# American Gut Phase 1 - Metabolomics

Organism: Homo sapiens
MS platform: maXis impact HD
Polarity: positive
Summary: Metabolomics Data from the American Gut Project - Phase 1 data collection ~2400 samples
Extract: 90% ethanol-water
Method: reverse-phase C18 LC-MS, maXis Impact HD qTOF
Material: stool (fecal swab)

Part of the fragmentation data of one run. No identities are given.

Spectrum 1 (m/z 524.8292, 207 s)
[
89.0589 63
131.0693 9
133.0854 100
134.0893 10
166.0887 16
177.1118 37
178.1142 7
188.1031 19
199.1254 7
210.1174 9
221.1376 27
232.1295 17
243.1546 15
252.1680 8
265.1671 8
287.1754 8
523.2714 39
524.8257 7
]

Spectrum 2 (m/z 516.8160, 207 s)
[
80.0528 11
87.0428 8
89.0590 100
90.0623 11
102.0685 12
124.0808 8
133.0850 92
155.1003 37
166.0903 10
177.1121 69
188.1032 10
199.1258 21
210.1176 8
221.1408 15
232.1324 7
243.1520 9
265.1609 7
505.2939 8
]

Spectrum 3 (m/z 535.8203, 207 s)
[
89.0594 54
133.0856 100
144.0750 14
166.0907 12
177.1124 52
188.1032 28
210.1162 26
221.1396 23
232.1305 12
243.1503 13
254.1421 22
265.1653 11
524.8331 17
525.3281 26
527.3065 77
527.8095 40
528.3099 22
535.8167 54
]

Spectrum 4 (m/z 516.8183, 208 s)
[
80.0534 10
87.0416 11
89.0590 95
102.0683 15
111.0728 12
117.0882 6
124.0816 14
133.0853 100
146.0908 9
155.0982 16
164.1042 7
177.1125 62
178.1130 6
199.1229 15
221.1390 27
243.1512 11
265.1635 11
309.1898 6
]

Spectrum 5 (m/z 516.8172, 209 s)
[
87.0455 24
89.0589 100
90.0621 11
102.0680 12
131.0671 17
133.0855 94
146.0930 10
155.0988 23
177.1123 62
178.1169 6
193.0516 7
199.1254 25
221.1375 33
243.1568 19
265.1688 8
472.2952 7
514.2699 6
514.3068 7
]

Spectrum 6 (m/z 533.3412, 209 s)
[
80.0552 38
89.0585 77
103.0376 45
131.0694 13
133.0853 100
177.0860 13
177.1123 66
210.1153 15
221.1387 27
232.1304 28
265.1673 20
524.8309 47
525.3314 36
527.3102 29
527.8123 26
531.2609 14
531.2961 22
533.3436 30
]

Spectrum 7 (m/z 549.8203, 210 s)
[
89.0574 63
102.0656 7
117.0907 10
133.0854 100
144.0783 15
166.0917 15
177.1103 50
178.1139 10
188.1042 30
199.1254 10
210.1149 11
221.1396 32
232.1282 15
243.1521 11
254.1441 20
265.1690 10
546.8407 7
547.3467 12
]

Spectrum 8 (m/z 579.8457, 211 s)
[
89.0595 59
133.0845 58
166.0894 17
177.1114 41
188.1054 11
210.1160 13
221.1378 12
254.1468 18
276.1573 10
560.8430 12
568.8584 25
569.3618 21
571.3329 67
571.8361 25
572.3361 12
577.3741 24
577.8652 16
579.8477 100
]

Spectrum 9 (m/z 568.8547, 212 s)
[
89.0589 92
124.0811 14
133.0855 100
166.0889 16
175.0939 10
177.1106 43
188.1019 15
210.1153 13
221.1382 37
232.1291 13
243.1543 22
254.1435 11
265.1668 10
276.1542 9
295.6885 10
560.3370 13
567.3037 40
568.8564 19
]

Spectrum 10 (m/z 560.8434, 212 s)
[
80.0547 10
87.0428 11
89.0593 85
90.0626 8
102.0660 12
111.0718 11
124.0807 9
133.0852 100
146.0928 6
155.0986 20
175.0945 6
177.1121 50
178.1147 10
199.1269 10
221.1379 28
243.1493 19
265.1662 15
557.8295 6
]

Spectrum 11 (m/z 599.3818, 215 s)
[
87.0415 17
89.0592 100
103.0373 14
133.0845 74
144.0771 20
166.0876 21
175.0956 12
177.1106 31
188.1040 12
274.1802 14
276.1574 14
590.8668 41
591.3702 45
591.8760 11
593.3416 32
593.8480 29
597.3134 14
599.3830 41
]

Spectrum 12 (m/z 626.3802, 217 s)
[
89.0595 36
102.0663 6
133.0847 32
155.1000 7
177.1123 30
199.1258 7
221.1380 11
243.1514 9
245.9366 6
265.1635 9
615.3538 9
615.8649 5
622.0287 10
623.0325 100
623.8728 19
624.0366 30
624.3706 12
624.8674 8
]

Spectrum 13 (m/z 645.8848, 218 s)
[
89.0587 51
133.0856 46
144.0766 11
155.0960 6
166.0882 10
177.1110 46
210.1196 7
221.1374 12
634.8932 36
635.3939 19
635.9027 8
637.3729 52
637.8711 13
638.8854 6
643.4094 36
643.9111 44
644.0123 11
645.8859 100
]

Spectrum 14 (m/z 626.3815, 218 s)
[
89.0582 18
133.0850 20
177.1111 12
199.1266 7
212.9166 3
221.1382 11
245.9390 4
265.1600 3
287.9414 3
541.0141 5
622.0282 7
623.0322 100
623.8577 3
624.0328 28
624.3640 3
]

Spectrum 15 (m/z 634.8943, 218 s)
[
89.0597 62
124.0809 8
131.0696 22
133.0843 100
134.0862 8
177.1123 45
188.1063 12
199.1254 10
210.1176 11
221.1392 20
232.1286 17
243.1509 27
265.1657 10
309.1918 8
604.3780 13
626.8907 11
632.3619 13
633.3472 15
]

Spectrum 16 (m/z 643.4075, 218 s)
[
89.0598 56
102.0666 16
133.0854 100
144.0751 32
166.0775 13
168.1104 14
177.1104 46
205.1201 14
210.1147 15
221.1398 35
232.1293 15
615.3584 13
634.8887 54
635.3957 45
637.3695 47
638.3730 25
641.3618 14
643.4014 44
]

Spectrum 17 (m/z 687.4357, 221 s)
[
80.0590 13
89.0590 30
124.0819 13
133.0841 100
166.0880 37
177.1141 24
221.1331 15
262.1441 16
381.1902 14
397.2648 15
430.2547 14
498.8061 14
663.7652 17
678.9241 59
679.4252 29
681.3948 36
682.4045 19
687.4407 90
]

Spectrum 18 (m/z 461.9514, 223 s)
[
80.0533 7
87.0428 8
89.0593 92
102.0671 17
111.0704 7
124.0782 26
133.0853 100
134.0900 10
146.0943 26
147.0970 6
155.0986 21
166.0954 11
177.1115 68
188.1038 8
199.1266 9
221.1370 16
459.2316 5
459.2737 7
]

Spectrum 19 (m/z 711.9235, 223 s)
[
89.0575 64
133.0850 100
146.0901 11
168.1077 13
177.1124 78
178.1098 16
221.1406 44
243.1506 15
336.2194 13
700.9288 23
701.4404 27
701.9418 18
703.4000 26
703.9123 17
704.4205 22
709.4496 55
709.9528 19
711.9255 95
]

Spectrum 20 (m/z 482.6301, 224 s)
[
80.0540 13
87.0409 9
89.0583 66
102.0673 9
124.0807 19
133.0851 100
134.0889 10
144.0772 18
146.0930 11
155.0993 26
166.0901 32
175.0985 10
177.1123 47
188.1074 16
210.1161 19
221.1343 15
232.1273 18
233.0761 9
]

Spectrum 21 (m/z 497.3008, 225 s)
[
89.0584 100
102.0664 29
124.0801 39
133.0853 61
144.0775 18
166.0892 38
177.1124 72
188.1031 31
199.1266 16
210.1150 17
215.1269 38
221.1404 16
396.3267 14
397.3351 14
414.3395 30
415.3447 19
494.2952 15
497.2978 18
]

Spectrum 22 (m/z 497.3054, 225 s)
[
80.0543 22
87.0466 20
89.0590 88
102.0666 20
124.0816 36
133.0856 100
144.0778 28
146.0947 33
155.0982 29
177.1126 65
188.1031 35
199.1265 37
215.1285 62
221.1367 24
396.3253 17
414.3352 16
479.2892 20
495.2871 17
]

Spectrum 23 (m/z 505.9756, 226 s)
[
80.0525 16
87.0428 45
89.0605 100
102.0671 24
107.0688 10
117.0895 14
124.0813 43
133.0851 100
134.0869 10
146.0946 36
155.0979 31
177.1106 82
188.1064 15
190.1201 11
199.1261 38
210.1201 10
221.1394 32
243.1470 20
]

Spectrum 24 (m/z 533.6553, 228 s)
[
87.0449 25
89.0603 100
102.0688 12
124.0826 20
131.0755 21
133.0847 98
144.0778 32
155.0978 21
166.0884 18
177.1107 88
188.1026 18
192.8559 10
199.1270 28
221.1367 31
223.1554 16
243.1505 13
265.1478 22
475.2481 11
]

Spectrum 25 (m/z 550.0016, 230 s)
[
80.0538 26
89.0596 92
102.0674 17
124.0799 36
133.0854 100
144.0791 11
146.0922 15
155.0990 22
166.0903 11
168.1068 13
177.1114 84
178.1163 17
199.1243 27
221.1362 41
232.1295 22
243.1512 24
265.1662 13
469.2970 14
]

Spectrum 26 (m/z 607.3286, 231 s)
[
89.0595 2
133.0858 9
177.1132 4
180.1016 10
217.1295 2
274.1670 3
301.1517 2
303.1730 4
315.1333 3
317.1492 8
318.1534 3
419.2296 3
427.2259 3
571.3306 4
604.2519 2
604.3273 3
604.3885 2
607.3307 100
]

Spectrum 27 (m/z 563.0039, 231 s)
[
80.0535 14
87.0400 20
89.0587 70
90.0625 16
102.0679 33
117.0887 11
133.0848 100
146.0926 11
166.0907 14
177.1118 55
187.1085 14
188.0998 17
204.7704 11
221.1346 12
232.1304 19
258.2505 10
276.1583 12
324.1745 11
]

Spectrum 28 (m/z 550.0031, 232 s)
[
89.0583 79
102.0673 27
103.0371 11
124.0791 17
133.0858 100
146.0963 15
155.0996 21
168.1088 10
177.1131 36
188.1026 17
232.1270 20
243.1489 19
265.1703 11
297.1487 11
297.2404 10
301.8369 10
433.2942 9
547.3707 11
]

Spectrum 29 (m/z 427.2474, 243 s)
[
89.0589 3
121.0617 2
133.0828 3
143.0639 2
163.1132 2
166.0890 2
171.1079 2
175.1313 4
305.1309 2
335.2243 2
351.7552 3
365.1566 5
408.2126 2
409.1787 2
425.1740 11
425.2220 3
425.2593 4
427.2479 100
]

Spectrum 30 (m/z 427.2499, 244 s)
[
89.0584 5
111.0796 3
121.0639 3
135.1160 3
163.1083 7
196.0830 3
215.1238 5
255.1553 3
305.1349 6
365.1579 4
366.1820 3
369.1776 4
385.9728 3
410.1947 4
416.0528 3
425.1793 21
425.2254 9
427.2499 100
]

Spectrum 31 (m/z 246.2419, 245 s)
[
106.0876 8
107.0573 6
124.0870 12
129.0673 6
136.9311 4
142.9654 6
148.0785 5
150.9569 4
169.1580 5
173.1154 10
187.0630 4
206.1302 5
228.2292 5
228.9055 4
246.2444 100
]

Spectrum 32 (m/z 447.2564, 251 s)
[
89.0569 4
118.0843 4
122.0802 4
133.0854 5
149.0231 4
171.1204 4
193.0506 11
193.1159 4
199.1249 5
227.1108 4
237.0773 16
253.1497 3
385.0951 7
411.2936 4
429.1243 7
444.3795 6
445.2745 16
447.2592 100
]

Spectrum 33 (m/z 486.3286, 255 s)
[
89.0573 7
95.0881 16
102.0707 10
143.1063 100
144.1101 34
157.1015 7
191.0910 7
203.1315 6
215.1172 10
278.2512 7
376.2006 9
391.9357 6
413.3179 8
414.1952 8
467.2890 11
469.2964 40
483.2661 8
484.2684 11
]

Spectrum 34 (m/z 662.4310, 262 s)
[
123.0788 10
128.0603 11
143.1056 100
144.1104 18
184.1745 9
190.1175 10
232.0158 11
265.1631 10
268.9131 9
353.2115 9
371.0076 11
418.0241 9
606.3134 10
641.3856 10
645.4134 19
659.2057 12
660.8032 9
662.4383 92
]

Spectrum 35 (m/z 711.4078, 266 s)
[
105.0664 9
177.1182 11
190.0082 13
247.1151 8
359.1371 9
409.1919 9
412.2709 9
439.1920 8
527.1834 10
556.2911 10
571.8704 8
576.3539 8
591.1911 9
632.6100 9
645.7421 9
667.8289 10
709.2538 9
711.4089 100
]

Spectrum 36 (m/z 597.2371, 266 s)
[
108.0441 6
177.1255 5
222.1454 8
254.1429 5
287.1339 7
363.2788 6
366.9624 4
402.2436 5
414.2389 6
453.0341 5
488.1824 9
533.9865 5
535.2260 6
553.6555 5
558.2849 5
595.0037 5
595.1490 5
597.2416 100
]

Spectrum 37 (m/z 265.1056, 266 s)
[
80.9471 10
147.0390 6
148.0825 6
211.1440 7
215.0852 7
224.1096 6
235.1344 8
265.1035 100
]

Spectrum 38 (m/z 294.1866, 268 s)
[
84.9576 7
91.0526 16
105.0662 10
124.0723 8
126.0861 8
133.0279 9
166.0748 7
197.1039 7
205.0975 7
218.1077 20
219.1204 7
231.1940 8
233.1347 100
234.1344 8
235.1263 12
253.1740 9
255.0031 12
294.1839 61
]

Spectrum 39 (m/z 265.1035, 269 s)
[
118.0004 6
127.0360 5
138.0161 9
149.1334 9
167.0975 15
240.1234 10
242.9720 9
265.1042 100
]

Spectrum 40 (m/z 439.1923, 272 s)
[
119.0889 12
120.0905 10
134.1022 10
135.1180 14
143.1098 11
146.0913 10
177.1271 10
204.0786 10
237.1624 12
292.0232 10
295.2299 10
305.1874 11
319.1499 16
344.2079 14
379.1759 30
437.2513 15
437.3018 21
439.1973 100
]

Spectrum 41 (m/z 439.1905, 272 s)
[
89.0560 6
108.0422 8
134.0803 7
135.1214 9
157.1165 6
211.0968 6
237.1413 10
309.1370 7
319.1460 8
353.0641 7
379.1649 8
380.1709 7
396.1339 6
419.2905 7
436.7527 6
437.2372 9
437.3080 6
439.1944 100
]

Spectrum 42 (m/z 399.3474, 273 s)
[
81.0629 5
89.0573 5
107.0471 5
115.9617 5
147.0658 5
189.0902 4
199.1151 4
204.9727 4
206.1826 5
237.0790 4
258.1233 6
324.9900 4
328.1668 4
382.3215 9
383.1886 4
394.8478 6
397.1655 4
399.3449 100
]

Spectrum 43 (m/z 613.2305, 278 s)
[
151.0243 8
198.1043 9
207.7910 8
248.9597 9
249.1850 7
261.1296 8
277.0930 7
308.1390 8
414.2703 7
423.1169 19
424.1161 11
462.1294 18
463.2807 8
533.0101 8
570.1841 43
571.1885 21
590.0256 8
613.2358 100
]

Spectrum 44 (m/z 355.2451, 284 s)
[
77.0022 10
81.0706 11
89.0621 10
129.0679 11
135.1169 9
149.0992 8
151.1262 9
157.1074 14
235.1308 12
247.1137 10
255.0769 12
291.1340 8
299.1751 10
299.2178 9
301.1600 10
337.1880 8
353.2318 9
355.2489 100
]

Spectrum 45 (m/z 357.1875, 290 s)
[
80.9452 3
109.1007 3
125.0951 2
129.0555 4
140.9835 3
171.0154 2
171.0624 2
208.0866 3
213.1592 3
231.0781 3
243.0706 2
255.1220 3
289.0992 3
297.0710 3
339.1623 2
342.9683 2
355.2460 4
357.1880 100
]

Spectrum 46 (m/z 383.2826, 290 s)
[
171.1378 100
172.1415 9
365.2505 11
]

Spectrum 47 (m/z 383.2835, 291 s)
[
171.1375 100
172.1405 12
365.2526 13
366.2578 3
]

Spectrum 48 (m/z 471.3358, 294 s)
[
89.0595 3
133.0862 3
171.1377 100
172.1404 11
453.3053 15
454.3110 4
471.3372 3
]

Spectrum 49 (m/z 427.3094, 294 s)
[
171.1378 100
172.1413 11
409.2798 15
410.2826 4
]

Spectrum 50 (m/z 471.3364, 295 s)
[
171.1377 100
172.1407 9
453.3055 16
454.3094 4
471.3341 4
]

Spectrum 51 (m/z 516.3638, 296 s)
[
89.0593 4
133.0842 4
171.1377 100
172.1412 10
497.3320 17
498.3363 4
514.3590 22
]

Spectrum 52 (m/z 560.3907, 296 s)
[
89.0592 6
133.0858 5
171.1378 100
172.1413 12
177.1118 3
541.3586 24
542.3618 6
558.3853 53
560.3898 3
]

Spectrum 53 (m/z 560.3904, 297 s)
[
89.0596 5
133.0854 6
171.1377 100
172.1407 10
541.3587 24
542.3610 7
558.3849 55
560.3938 3
]

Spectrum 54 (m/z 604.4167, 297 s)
[
89.0592 7
133.0855 5
171.1379 100
172.1412 12
585.3829 14
586.3871 5
602.4114 40
604.4154 3
]

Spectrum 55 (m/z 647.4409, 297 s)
[
89.0592 9
133.0855 8
171.1378 100
172.1404 14
177.1098 4
629.4138 11
630.4184 3
647.4388 18
]

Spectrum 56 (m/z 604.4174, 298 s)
[
89.0592 6
133.0848 7
171.1376 100
172.1413 11
585.3845 15
586.3869 4
602.4113 48
]

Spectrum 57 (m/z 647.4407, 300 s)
[
89.0584 7
133.0847 8
171.1377 100
172.1408 12
629.4117 11
630.4156 4
647.4404 16
]

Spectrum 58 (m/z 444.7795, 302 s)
[
89.0582 6
127.1126 7
135.1190 5
171.1381 100
172.1386 12
177.1104 5
209.1473 5
213.1260 7
223.1132 5
225.1206 5
229.1495 5
297.1819 5
391.2669 7
409.2759 10
425.2651 6
427.2846 68
428.2920 5
430.1195 5
]

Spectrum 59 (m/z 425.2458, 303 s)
[
89.0589 16
127.1090 5
133.0857 13
171.1390 100
172.1402 20
221.1389 5
266.1620 3
363.1784 3
419.1026 4
423.1956 11
425.2425 76
]

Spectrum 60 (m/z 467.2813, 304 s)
[
87.0481 6
147.1207 7
171.1067 11
171.1381 100
173.1416 6
177.1127 8
207.1283 12
254.1467 7
347.2182 7
349.2012 8
356.6507 6
381.9792 7
391.1521 13
395.2308 11
407.2019 13
409.1550 11
414.1731 11
467.2767 80
]
